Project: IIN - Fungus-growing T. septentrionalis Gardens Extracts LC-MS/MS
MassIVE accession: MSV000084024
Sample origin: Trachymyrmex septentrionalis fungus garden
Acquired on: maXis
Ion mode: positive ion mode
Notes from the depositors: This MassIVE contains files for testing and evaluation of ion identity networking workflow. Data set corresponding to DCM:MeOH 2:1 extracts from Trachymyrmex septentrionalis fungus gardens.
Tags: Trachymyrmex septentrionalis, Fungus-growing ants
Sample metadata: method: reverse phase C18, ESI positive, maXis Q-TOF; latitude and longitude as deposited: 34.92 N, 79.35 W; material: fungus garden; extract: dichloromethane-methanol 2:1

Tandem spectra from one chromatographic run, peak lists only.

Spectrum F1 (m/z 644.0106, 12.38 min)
644.0152:999 150.1359:198 380.8217:186 531.2111:142 503.0405:140 590.5216:127 618.4028:126 173.1038:124 291.9023:121 447.0172:121 609.1771:120 252.8576:117 226.8788:109 271.0241:109 301.0188:109 554.6738:108 301.9190:105 247.9440:103

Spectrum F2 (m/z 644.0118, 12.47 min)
644.0114:999 318.7943:104 186.9039:78 334.8389:74 224.8543:69 443.2459:59 266.9138:57 170.9447:55 602.0125:54 580.9393:52 248.8780:51 379.8961:51 380.7729:51 133.0296:48 250.9368:47 244.9235:47 188.9175:45 214.9130:45

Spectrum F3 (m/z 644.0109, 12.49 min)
644.0093:999 232.9291:170 230.8859:149 214.9140:123 479.1650:121 507.6729:121 136.9348:98 302.8215:96 199.1290:92 348.9843:90 450.7753:88 186.9060:80 248.9014:79 318.8376:77 419.7812:76 445.7117:76 425.1562:74 174.9004:73

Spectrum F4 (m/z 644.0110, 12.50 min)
644.0139:999 230.8922:201 382.0509:125 436.3968:119 602.0466:110 360.8375:108 477.8341:107 424.3188:98 289.9796:97 478.6646:97 451.2691:94 248.8858:93 245.8698:92 625.1353:92 250.8954:89 563.0156:89 246.8549:87 206.8846:81

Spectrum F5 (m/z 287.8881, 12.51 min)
226.8951:999 190.8693:987 172.8600:948 208.8811:573 200.8659:474 180.8868:401 218.8742:327 182.9006:318 246.8635:281 228.8716:273 198.9031:270 215.8952:241 186.9000:216 123.8719:207 194.8852:207 206.8844:195 154.8746:187 208.8309:187

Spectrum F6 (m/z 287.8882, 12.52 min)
172.8612:999 208.8818:920 200.8668:510 190.8701:501 201.8681:427 156.8704:415 226.8914:407 173.8642:294 246.8660:259 179.8810:215 214.8817:210 224.8951:206 192.9081:183 174.8661:178 263.8810:168 227.8862:159 170.8656:155 267.8928:154

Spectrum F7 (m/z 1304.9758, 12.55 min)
701.9629:999 711.9609:449 703.9689:413 1304.9736:288 702.9710:211 683.9542:192 622.0400:120 704.9746:110 712.9691:92 685.9514:91 713.9620:91 851.9076:90 230.8913:80 159.9730:64 681.4901:58 652.7431:56 663.9413:54 512.7577:53

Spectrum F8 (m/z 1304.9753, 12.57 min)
701.9673:999 1304.9807:536 703.9673:522 711.9580:389 622.0250:232 702.9553:194 713.9483:192 683.9614:167 712.9726:91 665.6501:86 851.9145:86 685.9745:83 230.8860:72 684.9785:63 282.8917:62 538.7061:59 827.9013:59 303.9019:58

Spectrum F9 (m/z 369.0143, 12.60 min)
229.9542:999 300.9816:945 305.0259:918 270.9893:900 204.9061:882 202.8762:774 242.8757:756 289.9215:711 186.8996:693 288.9926:693 298.9130:675 217.8883:657 275.8380:639 199.9635:612 264.8814:612 258.8371:594

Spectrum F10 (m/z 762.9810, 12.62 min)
677.9677:999 695.9739:788 721.9559:610 739.9636:526 722.9559:431 602.0191:271 678.9709:247 622.0378:241 705.9780:225 214.9125:220 582.0089:133 447.8936:126 540.0224:124 611.8544:123 637.9402:121 539.9749:113 696.9897:108 482.0067:98

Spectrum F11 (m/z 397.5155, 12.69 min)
115.9589:999 133.9713:381 277.9718:293 113.9640:187 347.9917:183 327.9836:141 131.9756:130 348.9834:120 229.9262:113 308.9798:107 298.9761:104 327.0009:98 395.9710:87 151.9764:78 295.9948:78 291.9487:77 375.9618:73 318.9842:71

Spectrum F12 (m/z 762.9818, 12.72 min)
721.9537:999 677.9597:979 602.0276:657 739.9839:489 540.0154:390 695.9771:332 722.9445:305 740.0248:211 701.9589:196 749.9336:194 622.0378:193 696.9745:165 246.8993:161 497.9919:136 265.8825:132 603.0176:132 539.9206:130 686.9761:127

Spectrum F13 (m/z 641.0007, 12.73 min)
602.0288:999 604.0258:231 492.4103:221 622.0143:213 170.9940:211 428.2397:195 361.7953:191 495.6942:185 265.8712:183 451.2763:181 463.7205:179 641.0008:169 521.3377:166 486.7014:165 497.6051:162 562.1239:160 434.1532:156 496.8592:144

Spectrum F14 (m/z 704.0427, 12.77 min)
644.0067:999 622.0341:277 645.0214:205 695.9597:129 602.0283:117 582.0114:111 360.8328:106 315.8975:102 315.7993:93 540.9951:93 528.6833:90 582.3687:87 604.7910:82 630.4868:80 558.0258:78 282.8885:72 492.7554:70 486.7202:69

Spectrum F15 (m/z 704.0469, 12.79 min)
644.0076:999 602.0262:156 645.0051:152 204.9357:116 644.1167:109 252.9853:98 248.8182:87 323.8417:87 622.0438:84 589.6610:78 394.8871:77 511.6256:77 660.9509:77 414.8377:73 621.6008:73 241.9963:72 556.8902:72 274.8066:71

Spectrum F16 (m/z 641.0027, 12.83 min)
602.0151:999 455.9951:190 557.1575:132 300.9813:130 478.7300:129 603.0432:125 318.7933:122 464.8317:117 435.9706:112 558.0043:112 540.0150:110 603.0125:100 560.7017:94 561.2565:91 289.9085:88 162.0018:84 459.7206:81 333.9356:69

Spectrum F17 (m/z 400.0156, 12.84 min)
115.9569:999 133.9707:272 375.9622:184 353.9597:168 373.9619:165 290.9252:165 397.9614:156 286.9726:156 117.9602:155 395.9717:112 269.9371:109 247.9268:101 277.9642:101 355.9527:100 151.9801:95 254.9227:94 331.9527:89 311.9454:87

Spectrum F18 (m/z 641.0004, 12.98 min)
602.0344:999 601.9955:384 622.0404:288 308.7372:277 455.9893:268 476.9224:220 477.9919:217 641.0023:209 410.8388:186 603.0266:181 303.8513:152 506.8182:147 546.1435:138 582.0183:138 622.0079:119 537.6459:116 619.9576:96 623.0503:93

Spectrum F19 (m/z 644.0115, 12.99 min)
602.0226:999 212.9075:242 637.9762:237 522.9838:226 453.1602:218 615.6110:204 479.9900:199 622.0383:199 348.9067:193 518.0081:193 558.0234:182 263.0526:180 395.9697:177 236.9118:169 476.9822:163 291.9481:152 457.9785:152 518.9866:136

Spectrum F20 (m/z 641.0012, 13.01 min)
602.0173:999 641.0089:474 375.0004:290 603.0350:227 540.0073:222 373.9820:214 228.9614:208 387.1700:195 152.0526:192 354.6926:192 490.9310:181 471.6557:173 590.3292:171 639.0511:160 272.9088:157 414.7730:157 399.0800:152 467.8550:125

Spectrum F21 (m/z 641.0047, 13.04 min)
602.0206:999 603.0137:330 601.9765:155 440.7907:141 582.0036:134 415.9691:128 290.9750:127 246.9783:121 462.8535:97 320.8044:94 621.9659:92 435.9836:89 258.9132:86 605.4089:83 374.8459:82 573.4937:82 619.9459:71 517.9871:67

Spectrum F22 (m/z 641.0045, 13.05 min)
602.0206:999 603.0359:275 561.9969:145 602.0891:122 433.8646:110 320.9925:94 349.9807:87 441.8794:87 517.9991:84 622.0427:83 507.7572:81 475.9892:78 538.0182:78 447.7267:73 575.9041:72 567.1228:70 550.9294:65 575.9465:62

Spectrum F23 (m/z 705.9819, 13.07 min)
644.0116:999 622.0266:218 645.0128:176 602.0183:161 591.9711:154 324.2339:148 539.9901:147 320.0217:145 349.0214:140 508.7060:124 686.1348:120 368.0551:119 646.9585:119 331.9468:117 547.1020:114 677.9812:110 685.9826:110 301.8512:101

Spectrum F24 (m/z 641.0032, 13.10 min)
602.0273:999 640.9982:892 619.1392:262 601.9442:196 582.0344:182 551.1241:173 518.9827:168 638.0046:164 456.0058:162 461.7194:155 603.0177:155 261.9355:148 365.0530:148 418.9377:139 619.0961:137 550.7119:127 504.1334:125 584.8000:116

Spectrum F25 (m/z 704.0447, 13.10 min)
644.0123:999 602.0162:192 351.1119:164 668.7078:155 666.9866:154 472.6771:122 555.0600:122 294.9146:117 646.0220:108 699.0040:102 654.2042:92 645.0240:83 657.9976:74 573.9662:48

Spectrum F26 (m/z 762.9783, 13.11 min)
721.9463:999 677.9606:966 695.9715:481 602.0294:304 739.9620:258 722.9579:203 675.9619:200 435.9715:184 678.9792:176 457.9847:172 693.9661:170 723.9910:154 540.0024:146 677.9025:140 705.9767:135 140.0619:116 622.0475:107 465.9002:106

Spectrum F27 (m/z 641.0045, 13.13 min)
602.0231:999 540.0120:192 492.7232:121 549.8646:113 604.0210:113 455.9959:111 600.7023:105 522.0096:94 527.3532:92 289.9858:89 597.9674:89 337.2278:80 477.9886:78 533.8933:76 289.9087:73 582.0242:73 478.9574:67 603.0347:60

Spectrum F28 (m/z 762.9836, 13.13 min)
677.9547:999 695.9661:409 721.9474:396 603.0308:239 540.0126:217 602.0247:212 739.9604:177 622.0388:173 722.9670:173 675.9655:162 693.9681:159 185.9462:147 678.9752:142 696.9760:118 437.4931:112 629.9593:99 655.9955:92 711.9508:92

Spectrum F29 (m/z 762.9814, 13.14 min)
677.9745:999 721.9596:758 695.9814:460 722.9572:332 678.9659:331 540.0040:307 502.0118:258 601.9993:233 720.9484:224 536.8765:214 706.0036:210 739.9521:202 622.0331:186 270.8977:170 693.9968:170 693.9590:165 718.9944:153 567.9341:148

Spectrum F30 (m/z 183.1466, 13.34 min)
97.9667:999 100.9297:260 113.9600:243 141.9568:177 116.9731:160 153.0596:153 130.9820:141 126.9666:138 97.9971:135 154.9419:129 115.9823:122 164.8567:115 130.9384:112 128.9358:108 128.9521:108 152.1481:108 138.9510:103 131.9706:39

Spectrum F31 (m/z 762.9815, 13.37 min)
721.9576:999 677.9678:840 695.9658:740 602.0302:450 675.9694:334 678.9695:306 739.9720:295 540.0134:259 564.0148:206 719.9805:185 497.9899:183 622.0284:182 678.2807:159 722.9540:159 508.8244:154 536.7389:154 134.0277:143 186.8417:140

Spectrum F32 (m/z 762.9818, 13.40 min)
677.9597:999 721.9601:785 739.9764:544 622.0347:304 602.0162:296 695.9473:195 678.9851:191 705.9744:188 722.9565:168 591.9373:164 661.9647:157 705.9429:145 638.0796:143 435.9813:140 603.0240:124 610.6098:117 331.9567:115 675.9836:112

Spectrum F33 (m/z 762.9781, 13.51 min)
677.9599:999 602.0212:669 721.9715:584 695.9696:509 675.9722:207 626.6862:200 719.9499:198 463.8315:183 622.0354:181 566.7222:177 693.9550:177 722.9742:169 564.0749:167 519.0113:156 713.9182:142 657.7643:140 527.9019:135 623.0996:133

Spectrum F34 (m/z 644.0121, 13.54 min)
644.0170:999 602.0157:946 298.9618:179 546.2467:177 641.0193:161 639.9704:146 310.9854:144 540.0131:115 520.0517:113 295.1916:112 636.6885:101 300.9903:94 455.9983:94 598.9219:91 602.1328:91 603.0285:86 641.2274:82 287.8518:81

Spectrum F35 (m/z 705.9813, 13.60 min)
705.9841:999 643.9989:475 622.0267:166 602.0129:146 645.0125:92 557.1951:81 341.2061:75 621.9726:73 646.0191:71 541.9964:69 538.9883:66 659.9747:66 486.7765:64 493.1769:61 685.9802:60 562.1335:58 583.0012:58 455.9948:57

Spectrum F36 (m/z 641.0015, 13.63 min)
602.0261:999 555.7452:118 331.9494:113 623.0323:108 284.8453:100 290.8521:100 520.0122:100 631.0284:97 583.0029:93 466.7725:89 621.9855:89 536.7311:87 478.8462:86 540.0172:85 601.9382:83 331.2148:79 603.0241:77 518.0040:75

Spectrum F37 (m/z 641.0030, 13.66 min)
602.0292:999 603.0168:393 528.1046:150 621.9978:144 603.0706:140 320.9962:129 299.9939:122 623.0150:112 460.7685:109 562.0092:109 455.0675:101 540.0168:101 497.0933:98 515.8751:96 604.0397:96 371.9832:90 518.0037:90 544.4439:90

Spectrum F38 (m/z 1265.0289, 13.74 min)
644.0038:999 644.9934:179 181.0472:128 566.0187:99 269.0046:98 924.9386:95 623.0507:92 881.3324:89 520.1980:76 749.9921:76 820.1483:76 1163.6240:70 624.9307:69 645.0643:63 622.0397:61 980.5184:57 537.9551:53
